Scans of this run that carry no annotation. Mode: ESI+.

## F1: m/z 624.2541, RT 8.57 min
624.2571 / 66
622.0305 / 100
605.2459 / 24
577.2512 / 9
563.2372 / 9
549.2498 / 14
540.0121 / 13
538.2543 / 9
537.2474 / 13
536.2415 / 29
531.2402 / 16
520.2421 / 16
519.2396 / 31
513.2253 / 10
503.2066 / 10
502.2318 / 11
501.2273 / 22
492.2123 / 17
491.2131 / 21
478.2323 / 11
477.9974 / 10
477.2280 / 23
475.9967 / 9
464.2139 / 15
455.9866 / 16
415.9756 / 9
413.9783 / 11
331.9520 / 8

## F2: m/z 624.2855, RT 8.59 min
624.2908 / 56
622.0275 / 100
592.2636 / 7
591.2636 / 8
560.2463 / 6
559.2341 / 10
558.0096 / 7
549.2543 / 16
539.9990 / 13
537.2387 / 13
536.2421 / 11
531.2354 / 15
519.2369 / 17
515.2429 / 10
504.2069 / 11
503.2313 / 8
502.2334 / 7
501.2314 / 6
491.1984 / 14
487.2172 / 8
486.2045 / 8
485.2276 / 7
477.9898 / 9
477.2442 / 8
476.0018 / 8
459.2205 / 9
352.9411 / 8
331.9565 / 11

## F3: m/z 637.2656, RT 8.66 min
637.2656 / 100
564.2328 / 6
563.2231 / 13
552.2711 / 5
551.2604 / 28
550.2568 / 58
535.2327 / 11
533.2460 / 4
520.2476 / 5
518.2332 / 6
502.2311 / 8
501.2237 / 12
493.2478 / 4
492.2438 / 8
491.3188 / 6
491.2444 / 23
446.2524 / 5
254.0995 / 6

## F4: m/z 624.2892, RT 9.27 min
624.2880 / 84
622.0295 / 57
607.2712 / 8
606.2803 / 20
605.2720 / 35
574.2498 / 16
573.2480 / 50
564.2735 / 11
563.2602 / 9
546.2585 / 30
545.2554 / 100
541.0134 / 8
536.2762 / 12
535.2690 / 11
513.2280 / 17
503.2401 / 11
500.2195 / 11
499.2089 / 9
486.2109 / 12
485.2254 / 9
478.2240 / 7
477.9930 / 15
475.2122 / 9
459.2123 / 22
455.9914 / 11
421.2408 / 7
413.9707 / 13
353.9689 / 8

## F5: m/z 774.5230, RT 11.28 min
774.5196 / 100
772.5393 / 11
772.5007 / 12
767.5153 / 12
737.4971 / 13
723.4951 / 22
666.4428 / 11
665.4396 / 19
651.4348 / 20
637.4359 / 15
635.4171 / 16
620.4136 / 12
608.3961 / 13
606.4121 / 11
591.3812 / 14
563.3801 / 20
561.3574 / 14
511.8376 / 12
505.3358 / 21
504.8346 / 16
497.3104 / 20
475.3085 / 18
468.3135 / 13
446.2915 / 11
230.1475 / 19
175.1335 / 22
117.0888 / 17
112.0852 / 13

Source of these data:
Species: Cyanobacteria
Instrument: maXis
Data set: Cyanobacteria Plate 32 33 34
